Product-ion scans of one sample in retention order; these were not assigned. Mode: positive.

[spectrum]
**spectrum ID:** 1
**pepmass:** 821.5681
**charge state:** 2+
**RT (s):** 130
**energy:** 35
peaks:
139.3619 -> 8
141.9372 -> 7
163.0181 -> 7
164.5392 -> 8
167.9283 -> 8
173.4607 -> 100
187.2317 -> 8
250.2811 -> 10
272.2680 -> 9
285.0547 -> 10
402.4582 -> 9
419.6849 -> 10
515.3796 -> 12
523.5769 -> 10
683.9731 -> 12
991.2394 -> 11
1141.0309 -> 12
1265.0837 -> 11

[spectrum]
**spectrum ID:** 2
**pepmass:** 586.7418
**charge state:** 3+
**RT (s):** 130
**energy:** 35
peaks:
167.4789 -> 12
173.4566 -> 100
173.4658 -> 31
173.5045 -> 12
177.1114 -> 63
184.4586 -> 13
190.1669 -> 15
190.5553 -> 13
193.9206 -> 12
199.1248 -> 39
217.9812 -> 12
221.1375 -> 42
233.5441 -> 13
311.2289 -> 15
312.6638 -> 16
314.4709 -> 14
461.2199 -> 16
872.7118 -> 19

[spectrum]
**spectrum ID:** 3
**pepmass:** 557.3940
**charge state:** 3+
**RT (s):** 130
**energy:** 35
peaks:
146.9559 -> 12
173.4619 -> 100
177.1113 -> 56
178.9135 -> 15
187.9257 -> 17
196.3303 -> 14
199.1248 -> 35
207.5071 -> 15
221.1374 -> 44
228.7964 -> 15
271.5842 -> 16
342.6396 -> 18
365.6624 -> 15
365.8267 -> 19
375.6866 -> 14
460.2066 -> 19
1211.1246 -> 19

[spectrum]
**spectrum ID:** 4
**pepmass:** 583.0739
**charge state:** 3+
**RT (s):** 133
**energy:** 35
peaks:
147.3552 -> 10
147.3649 -> 11
177.1113 -> 100
178.1146 -> 18
199.1242 -> 23
199.6262 -> 13
221.1372 -> 38
229.1429 -> 11
243.1502 -> 20
243.6525 -> 13
265.1635 -> 17
283.1739 -> 16
309.1894 -> 12
311.2928 -> 16
313.3088 -> 11
314.3117 -> 14
358.3396 -> 11
371.2265 -> 13

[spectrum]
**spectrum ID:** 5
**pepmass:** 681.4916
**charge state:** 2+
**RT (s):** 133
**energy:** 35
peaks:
173.4537 -> 2
173.4628 -> 9
353.2288 -> 100

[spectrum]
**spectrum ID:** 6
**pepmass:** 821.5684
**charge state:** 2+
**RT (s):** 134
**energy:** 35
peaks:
151.7613 -> 10
173.4536 -> 23
173.4627 -> 100
177.0841 -> 10
177.1111 -> 23
182.1711 -> 10
235.2307 -> 11
281.1115 -> 11
289.6568 -> 10
315.6554 -> 12
420.0936 -> 11
734.0559 -> 14
868.1292 -> 14
940.2609 -> 14
1174.9043 -> 12
1363.5520 -> 13
1454.2325 -> 12
1505.0618 -> 13

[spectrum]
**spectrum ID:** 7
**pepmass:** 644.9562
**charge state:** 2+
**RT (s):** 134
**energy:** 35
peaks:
117.0905 -> 32
133.0853 -> 100
147.3512 -> 48
147.3613 -> 57
147.3810 -> 34
173.4609 -> 74
192.8193 -> 30
209.3199 -> 28
221.1362 -> 41
226.2205 -> 28
277.3379 -> 32
295.2713 -> 32
339.9189 -> 30
343.7105 -> 31
416.0060 -> 28
575.6076 -> 36
680.3489 -> 28
1052.2855 -> 33

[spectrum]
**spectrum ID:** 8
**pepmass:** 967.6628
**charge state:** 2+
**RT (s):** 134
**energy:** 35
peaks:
161.1162 -> 15
173.4585 -> 20
177.1115 -> 96
199.1246 -> 19
221.1374 -> 48
243.1509 -> 15
283.1743 -> 25
297.3137 -> 17
309.1899 -> 20
341.3402 -> 35
353.2161 -> 17
959.6505 -> 30
967.6592 -> 100
1357.8293 -> 18
1477.0037 -> 15
1521.0470 -> 16
1654.1108 -> 16
1878.2054 -> 17

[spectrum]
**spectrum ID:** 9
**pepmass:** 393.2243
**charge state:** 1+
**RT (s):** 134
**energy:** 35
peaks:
89.1211 -> 2
139.0387 -> 2
165.8305 -> 2
189.1089 -> 2
276.3260 -> 2
375.2136 -> 5
393.2250 -> 100

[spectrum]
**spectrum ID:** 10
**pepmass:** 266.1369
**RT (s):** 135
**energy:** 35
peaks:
72.9424 -> 80
109.8734 -> 100
109.9212 -> 88
122.8827 -> 94
160.1086 -> 95
181.8684 -> 97

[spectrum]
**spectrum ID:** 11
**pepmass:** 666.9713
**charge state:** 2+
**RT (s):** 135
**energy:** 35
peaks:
133.0853 -> 100
134.0886 -> 9
147.3602 -> 9
147.3798 -> 8
173.4576 -> 10
177.1114 -> 46
178.1149 -> 8
199.1241 -> 12
199.6265 -> 7
221.1375 -> 33
251.6628 -> 7
311.2934 -> 9
372.6619 -> 7
460.4442 -> 7
666.9723 -> 10
767.4676 -> 7
1096.7941 -> 8
1100.7280 -> 7

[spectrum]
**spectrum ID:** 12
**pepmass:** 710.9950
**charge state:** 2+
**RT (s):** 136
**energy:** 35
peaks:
133.0854 -> 30
135.7669 -> 21
137.6778 -> 22
142.8608 -> 22
144.5407 -> 19
146.2935 -> 20
148.8329 -> 23
167.7012 -> 20
168.6669 -> 21
173.4547 -> 78
173.4643 -> 100
212.6557 -> 25
228.6771 -> 24
464.1501 -> 28
487.1066 -> 27
576.1332 -> 32
744.1772 -> 33
815.5832 -> 29

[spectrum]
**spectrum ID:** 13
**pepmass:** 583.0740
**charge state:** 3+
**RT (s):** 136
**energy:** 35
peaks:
166.2518 -> 14
168.1061 -> 15
173.4596 -> 70
177.1113 -> 100
199.1240 -> 21
199.6273 -> 16
210.1219 -> 14
221.1375 -> 50
230.1520 -> 18
265.1638 -> 26
313.3091 -> 16
505.5482 -> 17
697.4406 -> 17
780.1584 -> 17
865.5861 -> 21
1047.3359 -> 17
1113.8463 -> 17
1664.9674 -> 21

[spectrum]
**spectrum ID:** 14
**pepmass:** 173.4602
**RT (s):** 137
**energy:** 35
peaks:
50.0259 -> 98
66.9296 -> 87
126.9976 -> 95
138.1306 -> 100

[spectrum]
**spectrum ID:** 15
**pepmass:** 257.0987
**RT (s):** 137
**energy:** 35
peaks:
60.0035 -> 14
60.0267 -> 16
60.0805 -> 18
68.0095 -> 13
121.8554 -> 17
154.1899 -> 15
233.0512 -> 14
257.0987 -> 100

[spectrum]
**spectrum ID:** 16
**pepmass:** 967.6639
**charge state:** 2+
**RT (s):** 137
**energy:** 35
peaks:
173.4566 -> 27
175.0958 -> 13
177.1114 -> 64
199.1246 -> 13
221.1375 -> 30
243.1506 -> 10
265.1635 -> 10
283.1743 -> 13
309.1900 -> 11
341.3404 -> 17
353.2165 -> 10
385.3676 -> 20
397.2424 -> 9
959.1451 -> 14
959.6486 -> 28
967.6599 -> 100
1565.0790 -> 10
1610.1096 -> 10

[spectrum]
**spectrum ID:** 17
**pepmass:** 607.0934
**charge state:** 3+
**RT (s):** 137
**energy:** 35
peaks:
173.4542 -> 19
173.4635 -> 34
177.1114 -> 100
199.1247 -> 16
205.8089 -> 10
221.1377 -> 27
229.6513 -> 14
251.6637 -> 11
265.1639 -> 10
309.1899 -> 23
341.3409 -> 17
348.2987 -> 12
385.3673 -> 17
449.5046 -> 11
547.7352 -> 10
591.3557 -> 12
742.0383 -> 10
767.4678 -> 12

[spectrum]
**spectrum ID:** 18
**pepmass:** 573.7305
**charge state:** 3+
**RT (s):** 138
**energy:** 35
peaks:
146.6664 -> 44
147.3380 -> 61
147.3469 -> 68
147.3557 -> 99
147.3641 -> 74
147.3730 -> 75
147.3811 -> 50
147.3897 -> 47
172.9573 -> 40
173.4600 -> 84
177.1113 -> 100
187.9147 -> 45
223.1958 -> 48
516.4714 -> 50
959.9522 -> 61
960.0612 -> 54
984.0674 -> 57
1024.6132 -> 57

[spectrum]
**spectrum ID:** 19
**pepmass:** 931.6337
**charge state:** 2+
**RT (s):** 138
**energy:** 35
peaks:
173.4627 -> 12
175.0956 -> 6
177.1113 -> 33
221.1375 -> 18
309.1892 -> 6
313.3090 -> 12
357.3358 -> 10
397.2422 -> 6
923.1183 -> 12
923.6192 -> 9
931.6306 -> 100
1180.7200 -> 6
1224.7505 -> 6
1268.7704 -> 6
1312.7947 -> 7
1448.9904 -> 6
1537.0457 -> 6
1581.0759 -> 8

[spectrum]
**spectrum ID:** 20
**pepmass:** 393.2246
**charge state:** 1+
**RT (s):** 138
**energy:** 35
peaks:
67.9282 -> 6
170.0584 -> 5
275.7343 -> 6
281.2291 -> 5
317.2888 -> 6
321.1921 -> 5
393.2243 -> 100

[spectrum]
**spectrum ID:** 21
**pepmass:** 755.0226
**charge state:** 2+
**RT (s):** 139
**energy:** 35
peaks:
131.0698 -> 8
133.0853 -> 34
150.2869 -> 7
161.1160 -> 7
163.0084 -> 8
169.7053 -> 7
173.4595 -> 100
177.1116 -> 17
187.7399 -> 8
188.7859 -> 7
217.2383 -> 7
245.1438 -> 7
260.3598 -> 8
265.1652 -> 9
638.5404 -> 7
755.0208 -> 36
1141.9481 -> 8
1196.7747 -> 9

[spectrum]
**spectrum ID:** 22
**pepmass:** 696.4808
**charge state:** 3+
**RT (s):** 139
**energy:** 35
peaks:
173.4601 -> 100
174.8426 -> 8
177.1114 -> 30
199.1248 -> 12
209.3816 -> 8
221.1384 -> 15
248.1032 -> 9
295.6912 -> 10
311.2924 -> 9
321.2392 -> 8
365.4850 -> 8
385.3682 -> 9
412.4455 -> 10
679.4092 -> 30
696.4807 -> 31
765.3251 -> 8
1806.3876 -> 10
1919.8634 -> 9

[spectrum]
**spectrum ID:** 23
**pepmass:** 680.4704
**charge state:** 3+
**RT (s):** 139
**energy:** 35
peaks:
173.4627 -> 22
177.1114 -> 100
207.6375 -> 20
221.1375 -> 80
251.6636 -> 20
309.1896 -> 35
341.3416 -> 33
353.2143 -> 19
385.3675 -> 20
397.2417 -> 31
552.3287 -> 24
608.3906 -> 20
664.4556 -> 49
672.9778 -> 28
811.4879 -> 22
902.1161 -> 21
1080.7898 -> 18
1692.3865 -> 18

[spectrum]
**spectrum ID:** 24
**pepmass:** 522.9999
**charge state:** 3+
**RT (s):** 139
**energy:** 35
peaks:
132.0695 -> 10
133.0853 -> 50
142.7439 -> 11
154.8066 -> 11
173.4585 -> 100
177.1113 -> 29
221.1375 -> 24
316.4309 -> 13
317.0616 -> 12
344.9458 -> 13
368.8339 -> 14
406.6004 -> 14
466.6256 -> 13

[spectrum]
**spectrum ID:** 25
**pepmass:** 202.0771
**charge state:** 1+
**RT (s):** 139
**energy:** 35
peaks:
64.8502 -> 3
67.6735 -> 3
80.8016 -> 3
84.2669 -> 3
86.7677 -> 3
87.1484 -> 3
90.2052 -> 3
90.7722 -> 3
111.7648 -> 3
139.8027 -> 3
173.4553 -> 20
173.4651 -> 18
198.7264 -> 4
202.0770 -> 100

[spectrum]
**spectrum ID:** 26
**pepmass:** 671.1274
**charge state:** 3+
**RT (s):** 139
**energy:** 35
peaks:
173.4600 -> 38
177.1114 -> 100
199.1244 -> 32
221.1377 -> 76
229.6512 -> 19
265.1643 -> 31
283.1743 -> 18
309.1908 -> 19
313.3092 -> 31
327.2013 -> 20
341.7762 -> 28
353.2153 -> 24
363.7881 -> 17
549.7632 -> 19
775.4794 -> 17
909.6171 -> 18
1140.8171 -> 18
1890.5111 -> 18

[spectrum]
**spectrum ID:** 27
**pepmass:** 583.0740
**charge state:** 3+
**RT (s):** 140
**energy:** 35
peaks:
173.4585 -> 100
177.1114 -> 35
199.1246 -> 13
214.0934 -> 7
221.1378 -> 21
228.1432 -> 7
243.1503 -> 9
247.2415 -> 7
265.1632 -> 12
309.1905 -> 9
313.5594 -> 7
357.3340 -> 8
372.7327 -> 7
407.4105 -> 9
481.8477 -> 8
483.0163 -> 9
542.2145 -> 8
1591.3336 -> 10

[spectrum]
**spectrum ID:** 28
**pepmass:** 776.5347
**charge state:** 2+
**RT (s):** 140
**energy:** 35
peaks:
133.0852 -> 87
173.4586 -> 100
177.1115 -> 50
299.0608 -> 25
355.0695 -> 63
370.0144 -> 25
371.0995 -> 26
489.9089 -> 25
495.2647 -> 44
523.7877 -> 25
551.3270 -> 28
663.4487 -> 36
776.5331 -> 93
864.0526 -> 29
1029.9551 -> 29
1090.2852 -> 26
1146.3110 -> 25
1210.1635 -> 30

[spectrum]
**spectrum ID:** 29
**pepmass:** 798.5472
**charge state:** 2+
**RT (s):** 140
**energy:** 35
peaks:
133.0854 -> 37
133.8421 -> 10
138.7910 -> 12
144.4431 -> 9
157.2568 -> 10
173.4570 -> 100
173.4662 -> 22
177.1116 -> 22
405.8561 -> 12
426.0703 -> 13
558.5878 -> 13
628.8310 -> 13
798.5469 -> 49
803.3195 -> 12
1082.4989 -> 13
1098.0348 -> 13
1413.9789 -> 14
1475.3824 -> 19

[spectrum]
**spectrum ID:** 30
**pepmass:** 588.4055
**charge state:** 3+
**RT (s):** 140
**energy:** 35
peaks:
147.3437 -> 75
147.3523 -> 100
147.3611 -> 79
147.3703 -> 72
166.9332 -> 45
168.4940 -> 46
173.4561 -> 66
173.4639 -> 100
177.1116 -> 83
221.1372 -> 58
235.1179 -> 53
330.7388 -> 57
901.4980 -> 60
1014.5403 -> 57
1348.7875 -> 60
1439.2284 -> 56
1441.8668 -> 68
1587.2164 -> 58

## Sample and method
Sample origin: Homo sapiens
Mass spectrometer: Obitrap ID-X Tribrid
Study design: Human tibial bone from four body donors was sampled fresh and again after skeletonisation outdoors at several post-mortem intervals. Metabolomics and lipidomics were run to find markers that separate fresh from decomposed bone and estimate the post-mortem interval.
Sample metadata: decomposition stage: Fresh; clinical group: deceased body donor; method: HILIC, positive ESI, metabolomics; time: 2-10 days (fresh, pre-placement); material: tibial bone
Project: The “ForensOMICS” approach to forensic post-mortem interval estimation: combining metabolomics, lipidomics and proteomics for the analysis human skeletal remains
